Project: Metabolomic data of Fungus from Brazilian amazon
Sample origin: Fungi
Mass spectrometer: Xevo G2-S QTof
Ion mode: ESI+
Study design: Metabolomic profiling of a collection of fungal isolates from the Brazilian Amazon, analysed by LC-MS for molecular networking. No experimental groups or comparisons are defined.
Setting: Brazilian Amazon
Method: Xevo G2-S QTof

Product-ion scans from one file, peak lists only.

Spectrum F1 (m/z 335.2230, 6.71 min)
strong (>30%): 105.070 112.993 119.086 127.007 155.038 167.037 169.053 181.053 183.067 185.048 231.106 249.117
medium (5-30%): 107.086 108.032 110.976 112.987 117.070 129.023 133.099 141.024 145.018 147.012 153.018 163.042 165.024 165.055 193.053 195.069

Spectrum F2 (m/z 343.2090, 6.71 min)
strong (>30%): 238.127 239.128 343.209
medium (5-30%): 197.089 203.090 229.123 240.126 242.126 265.086 267.087 268.097 283.099
weak (<5%): 175.146 193.156 198.089 201.092 210.097 211.097 241.124 269.079 273.110 284.100 284.138 297.075 302.067 303.061

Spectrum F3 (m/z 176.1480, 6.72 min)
strong (>30%): 105.069 106.074 119.086 120.088 133.100 134.105 147.116
medium (5-30%): 103.056 107.086 108.090 116.061 117.070 118.039 118.076 119.049 121.063 121.101 131.084 132.092 133.061 134.072 137.974 145.100 148.118 149.098 165.073 176.146 176.152

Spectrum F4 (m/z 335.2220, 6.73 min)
strong (>30%): 230.143 335.224
medium (5-30%): 105.033 295.123
weak (<5%): 106.039 229.117 231.146 232.135 232.147 239.147 268.119 294.083 296.073 296.123 297.076 306.131 317.170

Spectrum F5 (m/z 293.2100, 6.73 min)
strong (>30%): 105.070 107.048 107.085 119.085 131.084 137.095 149.094 216.065
medium (5-30%): 106.073 109.064 109.099 117.069 120.082 121.064 121.101 129.073 132.085 133.101 135.080 138.099 145.065 145.101 147.114 148.076 163.110 165.022 212.060 254.081

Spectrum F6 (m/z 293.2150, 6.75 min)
strong (>30%): 216.070
medium (5-30%): 107.051 107.087 119.087 133.105 135.083 137.099 149.098 163.115 191.147 204.070 217.073 230.086 242.086 254.086 255.093 275.206
weak (<5%): 105.071 109.103 121.103 125.099 131.088 136.087 145.104 147.119 175.116 240.070 241.075

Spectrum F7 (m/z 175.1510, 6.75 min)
strong (>30%): 105.070 107.051 107.088 117.072 119.087 133.101 135.084
medium (5-30%): 103.055 104.065 106.076 109.105 115.059 116.065 118.071 120.091 121.103 125.098 126.048 128.061 129.073 131.087 133.067 137.097 149.096 151.057 152.053 152.070 161.060

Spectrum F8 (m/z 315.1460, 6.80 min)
strong (>30%): 216.069 230.049 231.052 297.136
medium (5-30%): 134.062 135.082 162.057 204.068 217.073 230.086 231.090 232.055 242.085 243.088 248.059 249.063 296.133 298.139 315.147
weak (<5%): 136.086 163.060 205.072 218.075 244.098 255.089 258.116 259.120 260.094

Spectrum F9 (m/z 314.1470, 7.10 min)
strong (>30%): 230.045 248.055 296.127
medium (5-30%): 134.059 204.065 216.065 230.079 231.047 249.057 286.142 297.130

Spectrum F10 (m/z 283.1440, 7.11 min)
strong (>30%): 134.062 137.011 167.993 183.017 184.020 198.041 199.045 234.077 235.081
medium (5-30%): 127.028 133.065 134.071 135.082 138.015 152.035 154.014 155.022 161.059 162.062 168.997 169.038 178.086 184.062 185.023 185.064 194.046 216.068 217.071

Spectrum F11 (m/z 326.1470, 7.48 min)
strong (>30%): 167.062 185.074
medium (5-30%): 186.077 195.057 213.069
weak (<5%): 107.052 107.086 140.054 142.077 168.065 181.077 194.073 202.128 208.090 212.083 214.073 224.082 224.091 262.138 266.075 280.148 281.150

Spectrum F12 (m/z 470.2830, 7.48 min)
strong (>30%): 107.047 134.063 189.130 266.143 268.126 324.130 371.111 429.188 430.165 431.170 431.223 432.114 434.696 437.271 440.211 453.268 453.284 454.266 455.278

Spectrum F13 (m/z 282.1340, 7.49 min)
strong (>30%): 198.040
medium (5-30%): 110.021 111.021 135.081 183.016 184.061 198.075 199.043 234.077 249.101 264.124
weak (<5%): 102.035 105.071 107.087 112.018 120.025 172.061 185.065 200.057 210.077 216.049 222.076 226.110 235.079 236.090 250.108 265.127 282.133

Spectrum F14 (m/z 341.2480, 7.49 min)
strong (>30%): 107.085 109.102 121.101 135.116
medium (5-30%): 105.070 105.073 119.084 122.109 123.117 133.101 135.124 145.098 149.132 163.149 197.073 205.194
weak (<5%): 107.052 108.089 123.048 129.057 146.099 162.020 169.061 180.096 184.035 185.070 204.174 229.012
